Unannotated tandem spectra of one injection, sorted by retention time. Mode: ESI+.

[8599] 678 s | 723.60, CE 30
[56.40]=429;[58.24]=432;[59.79]=402;[60.62]=482;[65.34]=451;[68.04]=445;[68.14]=446;[77.31]=451;[82.03]=425;[91.71]=395;[127.57]=406;[130.80]=502;[133.56]=479;[161.71]=451;[174.95]=412;[215.55]=430;[224.58]=999;[324.49]=522;[465.54]=501;[479.16]=508

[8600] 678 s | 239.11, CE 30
[57.09]=313;[65.46]=344;[68.14]=454;[68.16]=366;[73.54]=354;[74.06]=351;[74.15]=300;[83.98]=330;[84.54]=429;[134.54]=299;[161.12]=330;[166.76]=425;[174.45]=341;[222.41]=999;[222.42]=568;[231.39]=320

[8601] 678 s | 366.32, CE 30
[53.38]=268;[61.99]=247;[65.42]=277;[68.10]=324;[70.99]=279;[74.11]=285;[77.13]=277;[80.85]=255;[94.57]=253;[97.29]=335;[107.66]=283;[116.70]=292;[171.27]=309;[181.43]=318;[210.73]=256;[215.81]=311;[222.79]=999;[241.14]=268;[266.96]=249;[287.01]=289;[301.48]=348;[302.97]=260

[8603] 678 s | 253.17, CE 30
[50.65]=489;[56.77]=499;[57.29]=540;[59.10]=637;[63.41]=551;[65.18]=516;[65.96]=661;[68.64]=455;[68.73]=564;[68.73]=534;[68.97]=628;[73.48]=438;[77.95]=505;[85.19]=527;[86.89]=550;[89.64]=487;[120.13]=496;[204.84]=579;[224.23]=999;[224.79]=725

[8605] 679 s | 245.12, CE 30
[58.29]=548;[60.43]=549;[60.45]=621;[62.17]=487;[62.90]=533;[63.76]=535;[65.44]=630;[65.44]=576;[68.12]=651;[74.00]=600;[77.30]=682;[150.14]=586;[225.41]=999;[225.42]=628

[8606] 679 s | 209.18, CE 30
[53.64]=692;[59.51]=647;[65.15]=691;[65.45]=726;[80.02]=646;[86.29]=723;[90.37]=627;[97.24]=871;[142.62]=763;[151.75]=737;[153.06]=719;[170.79]=677;[175.92]=881;[199.21]=999;[207.14]=649

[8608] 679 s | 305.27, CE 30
[53.15]=301;[56.29]=346;[59.66]=336;[65.24]=337;[73.94]=388;[77.24]=373;[78.05]=308;[81.86]=305;[83.16]=344;[89.57]=326;[134.64]=298;[225.58]=999;[246.39]=311;[248.53]=340;[257.03]=302;[277.04]=353;[284.47]=349;[301.49]=357

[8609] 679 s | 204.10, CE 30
[54.01]=773;[54.33]=758;[56.40]=725;[63.33]=917;[63.40]=999;[64.90]=906;[68.67]=767;[68.71]=760;[68.74]=794;[70.36]=784;[71.55]=811;[73.77]=835;[78.73]=821;[78.92]=825;[85.20]=929;[85.23]=680;[119.16]=768;[122.28]=901;[148.80]=790;[178.53]=854

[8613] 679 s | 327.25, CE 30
[54.57]=369;[60.50]=409;[60.56]=361;[62.74]=390;[62.88]=402;[65.43]=435;[67.63]=322;[68.09]=416;[70.99]=423;[74.79]=422;[92.72]=369;[97.28]=449;[102.09]=404;[114.64]=373;[140.30]=476;[140.97]=378;[170.08]=427;[188.74]=431;[199.29]=383;[223.61]=999;[231.20]=451;[288.34]=440

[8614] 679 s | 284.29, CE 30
[50.08]=170;[50.94]=182;[63.00]=185;[65.43]=221;[65.57]=267;[66.03]=212;[66.19]=239;[67.94]=236;[68.24]=219;[70.99]=240;[71.17]=226;[73.99]=217;[74.24]=244;[77.42]=227;[80.96]=198;[97.50]=220;[161.70]=207;[220.75]=999;[220.77]=993;[270.04]=213

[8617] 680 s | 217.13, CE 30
[50.26]=777;[51.74]=655;[53.22]=769;[58.59]=958;[62.32]=845;[71.19]=876;[74.01]=799;[84.78]=811;[89.27]=735;[103.36]=839;[119.88]=916;[124.67]=928;[126.49]=844;[144.31]=999;[147.37]=825;[174.60]=947

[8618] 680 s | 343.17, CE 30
[55.17]=422;[56.53]=506;[60.38]=407;[60.54]=481;[62.00]=485;[62.83]=530;[62.90]=574;[62.92]=470;[63.23]=468;[65.45]=666;[65.46]=480;[67.96]=555;[71.04]=542;[74.64]=467;[76.68]=430;[79.62]=464;[98.18]=522;[113.08]=466;[115.10]=477;[150.57]=560;[225.65]=999;[301.49]=485

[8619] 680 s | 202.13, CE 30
[60.44]=797;[60.60]=723;[65.40]=987;[71.04]=740;[71.11]=999;[83.27]=736;[84.45]=928;[91.80]=879;[92.93]=709;[105.42]=734;[119.41]=859;[131.12]=840;[144.50]=739;[161.36]=699;[170.89]=813

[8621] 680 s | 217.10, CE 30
[51.39]=964;[56.49]=825;[56.52]=798;[56.90]=848;[60.95]=877;[63.36]=969;[63.40]=985;[68.61]=830;[68.63]=780;[68.68]=999;[73.52]=871;[74.60]=906;[103.43]=868;[131.59]=861;[132.22]=904;[173.56]=849

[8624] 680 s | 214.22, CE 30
[53.25]=788;[60.49]=992;[60.51]=885;[65.48]=885;[67.03]=730;[68.09]=910;[69.20]=956;[77.30]=871;[84.49]=956;[106.86]=840;[111.63]=999;[129.79]=954;[162.55]=892;[163.98]=805;[167.16]=927

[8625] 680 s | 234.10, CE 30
[51.82]=727;[60.21]=554;[61.67]=628;[62.78]=808;[65.29]=999;[65.31]=721;[66.35]=684;[73.87]=750;[102.01]=668;[131.15]=711;[133.28]=662;[155.15]=734;[160.49]=659;[170.57]=608;[194.15]=692

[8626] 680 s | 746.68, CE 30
[62.83]=336;[62.85]=312;[65.42]=377;[65.68]=355;[73.96]=337;[77.27]=336;[80.46]=359;[84.39]=475;[88.19]=298;[88.39]=329;[90.31]=343;[98.07]=333;[107.28]=352;[134.46]=352;[176.56]=330;[225.36]=999;[630.79]=388;[659.30]=373

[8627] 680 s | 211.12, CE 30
[51.35]=721;[52.13]=731;[63.35]=999;[68.65]=766;[74.57]=680;[74.65]=713;[87.21]=699;[90.79]=774;[100.25]=616;[100.52]=732;[139.12]=635;[165.90]=712;[178.42]=674

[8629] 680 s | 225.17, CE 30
[53.74]=130;[62.96]=143;[63.08]=117;[65.24]=127;[65.55]=130;[65.56]=134;[67.44]=131;[68.29]=132;[71.14]=163;[71.19]=179;[71.20]=131;[74.19]=132;[74.21]=158;[75.89]=149;[79.12]=126;[90.45]=135;[101.12]=133;[105.31]=150;[114.86]=128;[119.54]=154;[177.45]=137;[221.15]=999

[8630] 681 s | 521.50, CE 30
[55.20]=350;[55.49]=340;[57.51]=345;[65.44]=314;[67.35]=324;[68.11]=385;[72.41]=373;[121.03]=381;[127.73]=369;[209.40]=354;[223.80]=411;[223.81]=999;[271.70]=476;[431.87]=440

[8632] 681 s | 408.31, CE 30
[53.97]=202;[57.13]=232;[62.65]=215;[65.33]=224;[65.37]=196;[68.06]=234;[68.11]=254;[69.15]=215;[77.22]=248;[77.24]=248;[88.34]=227;[95.47]=217;[96.62]=196;[120.05]=212;[173.33]=196;[182.10]=238;[221.60]=233;[222.77]=999;[230.06]=223;[247.39]=304;[277.74]=267;[296.08]=228

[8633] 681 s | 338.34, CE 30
[56.02]=297;[63.45]=271;[63.85]=317;[68.06]=307;[68.50]=304;[68.73]=316;[71.67]=272;[78.02]=289;[81.57]=292;[82.27]=312;[85.60]=280;[117.52]=310;[129.20]=292;[130.59]=336;[138.09]=300;[178.60]=360;[181.49]=275;[222.75]=999;[222.77]=662;[259.77]=352;[300.11]=338;[301.50]=353

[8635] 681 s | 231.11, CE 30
[55.48]=500;[61.01]=458;[62.90]=622;[62.95]=464;[68.07]=539;[68.16]=529;[74.06]=565;[77.16]=574;[77.40]=520;[92.74]=595;[97.33]=488;[99.20]=534;[108.93]=518;[150.78]=597;[181.81]=579;[182.11]=648;[223.64]=538;[225.69]=999

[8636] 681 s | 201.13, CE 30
[57.74]=835;[65.37]=718;[68.06]=999;[68.15]=906;[68.16]=719;[72.26]=726;[84.56]=899;[86.06]=727;[91.70]=705;[118.41]=742;[125.84]=742;[126.17]=694;[126.54]=712;[135.63]=675;[138.14]=877;[161.81]=745;[199.59]=745

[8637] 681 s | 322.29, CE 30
[62.79]=303;[65.76]=260;[68.07]=449;[70.94]=329;[70.97]=312;[97.68]=380;[104.38]=333;[116.55]=303;[119.29]=400;[134.93]=367;[147.53]=297;[155.97]=360;[168.86]=315;[177.52]=350;[195.91]=386;[214.90]=326;[223.87]=999;[238.37]=320;[260.19]=348;[286.64]=319

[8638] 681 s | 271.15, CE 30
[52.73]=444;[54.63]=390;[61.11]=470;[62.64]=516;[62.69]=391;[62.78]=392;[62.80]=477;[64.12]=373;[65.32]=368;[65.33]=393;[70.83]=521;[73.86]=438;[74.03]=484;[75.78]=533;[77.14]=427;[88.30]=510;[160.52]=518;[166.99]=403;[167.07]=430;[224.86]=974;[224.87]=999

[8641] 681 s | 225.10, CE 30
[51.47]=401;[58.18]=407;[60.48]=419;[61.52]=410;[62.61]=500;[62.83]=489;[62.85]=575;[63.24]=404;[63.96]=399;[65.38]=417;[65.46]=414;[68.04]=511;[68.07]=461;[70.92]=443;[71.02]=436;[73.99]=413;[77.24]=452;[80.22]=435;[91.80]=422;[105.03]=414;[159.43]=454;[225.36]=999

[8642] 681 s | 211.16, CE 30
[58.10]=841;[62.15]=935;[62.46]=890;[62.89]=879;[65.43]=905;[66.53]=843;[68.19]=806;[74.08]=836;[77.22]=797;[77.26]=832;[77.28]=845;[80.88]=892;[100.83]=866;[108.17]=787;[140.79]=878;[145.34]=839;[154.83]=999;[168.25]=793;[176.01]=915;[190.75]=853;[196.09]=792

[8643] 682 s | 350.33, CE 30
[56.61]=328;[57.21]=350;[58.71]=322;[60.37]=368;[64.90]=292;[65.24]=367;[65.38]=345;[73.92]=405;[77.17]=361;[106.43]=325;[123.72]=353;[159.44]=324;[168.13]=349;[188.72]=337;[196.73]=330;[198.26]=334;[224.58]=999;[273.70]=359;[301.49]=473;[330.05]=308;[347.49]=396

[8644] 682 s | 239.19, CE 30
[51.15]=136;[63.25]=167;[68.08]=175;[69.89]=156;[70.95]=143;[71.00]=162;[73.57]=146;[74.00]=131;[74.00]=180;[74.41]=145;[77.17]=148;[77.39]=140;[95.74]=160;[104.05]=146;[119.92]=142;[138.86]=171;[221.59]=999

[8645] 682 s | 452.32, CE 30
[58.71]=295;[59.88]=295;[61.07]=279;[61.08]=290;[68.67]=273;[68.77]=286;[68.80]=300;[79.68]=305;[91.70]=318;[92.61]=294;[162.21]=312;[174.59]=274;[218.75]=340;[221.57]=999;[221.59]=860;[247.77]=274;[301.49]=572;[308.81]=344;[324.54]=263;[327.42]=291;[373.37]=313

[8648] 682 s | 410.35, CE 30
[57.34]=484;[62.96]=483;[67.14]=513;[70.93]=608;[77.23]=451;[104.71]=462;[174.58]=480;[189.37]=529;[224.95]=999;[229.34]=515

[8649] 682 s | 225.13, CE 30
[52.43]=236;[53.94]=230;[65.41]=240;[71.03]=326;[75.51]=220;[111.51]=260;[115.74]=312;[126.68]=234;[151.74]=250;[206.52]=250;[222.43]=999

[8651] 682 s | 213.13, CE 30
[55.37]=808;[58.72]=885;[60.83]=812;[68.02]=779;[68.64]=884;[68.68]=784;[69.56]=797;[71.48]=852;[79.23]=999;[82.97]=783;[109.96]=879;[110.34]=874;[120.06]=837;[133.75]=953;[145.01]=893;[151.92]=886;[178.66]=858;[211.09]=909

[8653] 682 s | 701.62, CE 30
[62.89]=351;[62.91]=341;[63.40]=336;[65.45]=297;[66.47]=282;[68.23]=299;[71.01]=362;[71.20]=374;[84.57]=329;[85.15]=298;[97.59]=375;[100.44]=300;[103.83]=369;[115.78]=399;[128.04]=345;[130.50]=334;[165.16]=333;[224.25]=999;[269.24]=312

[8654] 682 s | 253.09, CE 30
[53.44]=581;[55.75]=552;[60.69]=582;[65.36]=697;[68.87]=635;[81.04]=572;[107.38]=661;[112.16]=572;[119.80]=587;[156.72]=562;[224.17]=639;[224.57]=877;[224.58]=999;[246.13]=640

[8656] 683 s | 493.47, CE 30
[56.94]=383;[57.28]=414;[62.78]=535;[62.85]=492;[65.35]=421;[66.23]=414;[67.91]=539;[70.80]=517;[72.32]=482;[73.86]=436;[80.57]=494;[95.99]=494;[109.24]=414;[110.00]=474;[111.51]=485;[122.81]=421;[132.23]=431;[143.41]=471;[152.58]=422;[153.22]=452;[224.90]=999

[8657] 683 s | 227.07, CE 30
[58.69]=469;[58.76]=518;[59.82]=533;[59.98]=511;[60.33]=652;[65.90]=670;[66.01]=634;[68.60]=731;[71.51]=467;[74.70]=516;[78.34]=773;[85.27]=639;[85.65]=601;[107.14]=554;[115.38]=500;[224.88]=999

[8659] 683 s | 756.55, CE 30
[52.78]=348;[52.83]=370;[57.08]=393;[62.21]=345;[63.76]=344;[68.11]=417;[80.96]=433;[84.55]=366;[95.55]=391;[100.25]=386;[129.49]=362;[131.14]=407;[168.33]=360;[178.70]=381;[217.51]=357;[223.94]=999;[225.90]=360;[239.33]=364;[300.83]=411;[302.80]=370;[324.48]=431;[522.42]=432

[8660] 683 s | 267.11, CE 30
[50.30]=531;[58.75]=445;[61.79]=408;[62.62]=446;[65.13]=460;[68.06]=642;[73.96]=411;[77.40]=522;[92.75]=492;[148.25]=473;[150.14]=453;[182.65]=485;[219.61]=551;[225.61]=999

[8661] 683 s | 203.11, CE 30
[59.37]=961;[62.03]=851;[62.93]=793;[65.46]=894;[68.10]=999;[68.16]=859;[70.95]=934;[73.15]=849;[74.07]=864;[74.09]=822;[78.98]=728;[80.65]=778;[91.59]=943;[92.58]=981;[144.69]=928;[168.74]=875

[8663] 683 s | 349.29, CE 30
[53.04]=295;[61.75]=350;[65.99]=325;[68.71]=309;[71.44]=317;[73.63]=330;[89.13]=315;[94.81]=300;[95.23]=274;[98.17]=317;[106.72]=302;[114.25]=282;[119.36]=352;[142.47]=308;[164.63]=369;[222.61]=999;[222.62]=635;[259.75]=316;[301.49]=331;[306.06]=329;[335.79]=311

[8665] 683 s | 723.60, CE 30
[52.63]=580;[57.50]=547;[60.53]=569;[62.98]=574;[65.48]=564;[71.05]=605;[78.04]=648;[80.76]=544;[82.87]=602;[82.97]=588;[118.60]=622;[139.72]=546;[159.96]=690;[164.03]=571;[169.20]=634;[224.07]=807;[224.08]=999;[301.49]=604;[394.39]=566;[506.51]=599;[559.80]=778;[569.35]=590

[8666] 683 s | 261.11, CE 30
[51.72]=201;[62.89]=216;[65.52]=210;[65.53]=198;[68.18]=206;[68.22]=195;[71.03]=202;[71.10]=228;[71.11]=260;[74.14]=199;[77.38]=229;[80.20]=215;[87.19]=207;[91.07]=233;[92.85]=227;[112.13]=194;[141.88]=214;[144.65]=195;[156.67]=195;[217.52]=228;[221.47]=999;[221.48]=376

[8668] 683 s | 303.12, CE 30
[50.37]=596;[50.81]=623;[55.91]=616;[62.73]=629;[64.13]=662;[65.31]=769;[65.36]=652;[65.37]=582;[65.38]=670;[84.44]=713;[89.29]=654;[91.07]=600;[91.08]=806;[278.30]=624;[288.59]=722;[301.48]=999

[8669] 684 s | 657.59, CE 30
[50.91]=311;[56.51]=398;[57.55]=352;[59.44]=373;[102.66]=351;[135.57]=310;[156.54]=374;[182.91]=376;[215.83]=353;[238.92]=385;[301.49]=999;[323.14]=364;[399.06]=341;[427.38]=331;[429.16]=346;[466.62]=397;[502.62]=337;[513.21]=371;[577.21]=366;[601.18]=331;[627.71]=384;[648.21]=341

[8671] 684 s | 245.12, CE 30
[53.89]=389;[59.19]=429;[59.74]=400;[60.55]=455;[67.38]=453;[71.01]=436;[76.77]=401;[92.18]=479;[92.71]=590;[96.44]=472;[101.37]=430;[113.65]=417;[114.43]=506;[161.96]=493;[217.03]=492;[224.57]=999;[224.59]=659

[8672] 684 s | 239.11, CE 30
[55.41]=191;[59.83]=173;[65.41]=211;[65.47]=196;[68.11]=263;[77.37]=243;[117.45]=201;[123.64]=211;[126.60]=204;[135.93]=262;[154.80]=200;[155.05]=205;[181.52]=194;[208.87]=210;[222.42]=999

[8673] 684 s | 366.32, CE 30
[62.89]=324;[62.91]=321;[65.23]=278;[65.34]=300;[65.43]=321;[65.43]=301;[68.15]=336;[68.17]=308;[82.96]=272;[89.90]=295;[92.60]=289;[112.53]=291;[122.81]=330;[125.99]=303;[222.78]=999;[301.49]=373

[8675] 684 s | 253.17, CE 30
[54.63]=493;[54.64]=472;[56.60]=433;[58.32]=524;[59.51]=486;[63.37]=513;[65.90]=467;[65.93]=524;[102.89]=551;[115.90]=521;[165.39]=540;[165.78]=520;[175.26]=480;[184.05]=436;[185.89]=480;[189.64]=449;[213.25]=476;[224.23]=999;[224.25]=726;[226.87]=532

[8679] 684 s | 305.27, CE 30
[53.62]=598;[55.39]=678;[59.60]=577;[62.73]=619;[65.29]=572;[65.34]=705;[65.36]=633;[65.38]=783;[65.39]=570;[68.02]=594;[68.08]=782;[75.39]=604;[77.20]=600;[91.82]=622;[102.11]=980;[125.32]=681;[161.57]=667;[164.12]=686;[225.41]=763;[225.42]=999

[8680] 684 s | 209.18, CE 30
[50.88]=681;[55.23]=721;[60.98]=691;[62.64]=793;[65.41]=674;[104.17]=790;[113.24]=999;[142.73]=663;[181.59]=804;[199.42]=862

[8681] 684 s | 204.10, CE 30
[56.40]=898;[59.58]=793;[62.06]=999;[63.42]=945;[65.97]=747;[68.52]=759;[70.03]=717;[73.33]=844;[74.75]=792;[78.24]=827;[83.06]=881;[83.57]=749;[89.18]=753;[96.05]=735;[102.10]=859;[111.37]=868;[120.75]=924;[137.86]=912;[144.42]=930;[166.01]=826

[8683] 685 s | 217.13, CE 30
[52.96]=539;[59.03]=589;[62.92]=651;[62.95]=719;[62.97]=593;[64.54]=569;[68.10]=821;[68.13]=892;[70.96]=659;[72.19]=741;[77.28]=999;[77.31]=592;[80.86]=526;[88.55]=620;[90.62]=559;[94.84]=610;[109.92]=740;[140.95]=710;[196.10]=647

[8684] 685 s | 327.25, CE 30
[51.31]=106;[65.53]=115;[65.59]=107;[68.03]=138;[68.21]=142;[70.92]=123;[73.99]=118;[76.19]=119;[78.20]=107;[92.83]=126;[92.84]=143;[102.25]=127;[102.41]=124;[109.93]=116;[136.07]=125;[139.99]=132;[141.95]=126;[163.98]=120;[221.12]=999;[230.51]=128;[267.69]=121;[301.49]=331

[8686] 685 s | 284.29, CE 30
[51.40]=665;[54.13]=679;[55.12]=754;[55.48]=674;[60.38]=762;[62.74]=688;[63.59]=688;[65.31]=755;[65.43]=705;[65.44]=831;[66.99]=757;[68.01]=999;[68.06]=988;[70.87]=764;[70.93]=736;[74.35]=715;[76.73]=728;[106.33]=689;[134.03]=807;[134.23]=697;[269.54]=947

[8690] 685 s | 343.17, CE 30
[62.82]=437;[62.86]=407;[65.39]=444;[70.96]=402;[70.96]=387;[102.80]=397;[110.40]=335;[136.90]=421;[147.41]=374;[225.17]=999;[251.08]=464

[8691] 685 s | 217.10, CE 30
[63.20]=832;[65.41]=857;[65.56]=999;[71.34]=761;[77.32]=731;[77.43]=826;[77.50]=855;[88.64]=844;[101.29]=837;[122.21]=781;[144.67]=758;[150.20]=803;[151.49]=934;[155.23]=855;[163.72]=796

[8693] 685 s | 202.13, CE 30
[50.38]=818;[57.45]=829;[61.04]=859;[63.34]=948;[63.46]=999;[66.02]=855;[66.78]=960;[134.55]=865;[142.17]=928;[148.15]=980;[173.78]=984;[191.37]=882

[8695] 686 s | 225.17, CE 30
[62.37]=452;[64.87]=490;[66.98]=459;[67.53]=536;[67.55]=498;[67.63]=539;[67.65]=558;[69.32]=457;[70.02]=493;[70.36]=455;[70.45]=535;[70.48]=609;[73.44]=649;[73.46]=440;[76.72]=553;[91.90]=481;[131.48]=545;[155.63]=555;[206.31]=460;[225.26]=721;[225.27]=999

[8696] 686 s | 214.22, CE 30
[50.03]=894;[60.19]=773;[60.48]=883;[62.43]=966;[62.52]=831;[64.68]=868;[65.02]=750;[65.13]=799;[67.43]=781;[73.43]=814;[76.18]=999;[88.50]=948;[88.59]=790;[101.90]=739;[103.06]=737;[108.55]=870;[115.56]=923;[120.71]=883;[124.95]=878;[156.73]=854;[164.19]=949

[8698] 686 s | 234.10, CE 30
[51.67]=659;[53.41]=777;[57.87]=759;[60.09]=708;[60.72]=698;[64.89]=738;[64.99]=742;[66.96]=712;[67.66]=768;[67.68]=672;[67.72]=754;[68.90]=735;[70.54]=897;[70.54]=999;[73.51]=851;[73.52]=862;[73.58]=693;[83.91]=717;[102.09]=699;[146.56]=760;[188.38]=710;[221.05]=832

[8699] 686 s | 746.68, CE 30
[58.48]=287;[63.10]=282;[68.27]=292;[68.33]=307;[73.70]=275;[79.43]=343;[91.06]=309;[108.06]=273;[129.03]=273;[136.90]=271;[148.23]=295;[153.92]=282;[203.89]=293;[240.81]=294;[283.18]=278;[299.46]=295;[301.49]=999;[341.81]=332;[473.08]=353;[532.86]=368;[677.95]=274;[718.27]=327

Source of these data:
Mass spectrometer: Thermo Q Exactive HF-X Orbitrap
Method: reversed phase C30, polarity switching
Run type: pooled QC
This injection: material: Blood (plasma); sample source: Plasma VLDL Fraction; sec fraction: QC Pool; chromatography: Reversed phase; Thermo Accucore C30 (150 x 2.1 mm, 2.6 µm)
Title: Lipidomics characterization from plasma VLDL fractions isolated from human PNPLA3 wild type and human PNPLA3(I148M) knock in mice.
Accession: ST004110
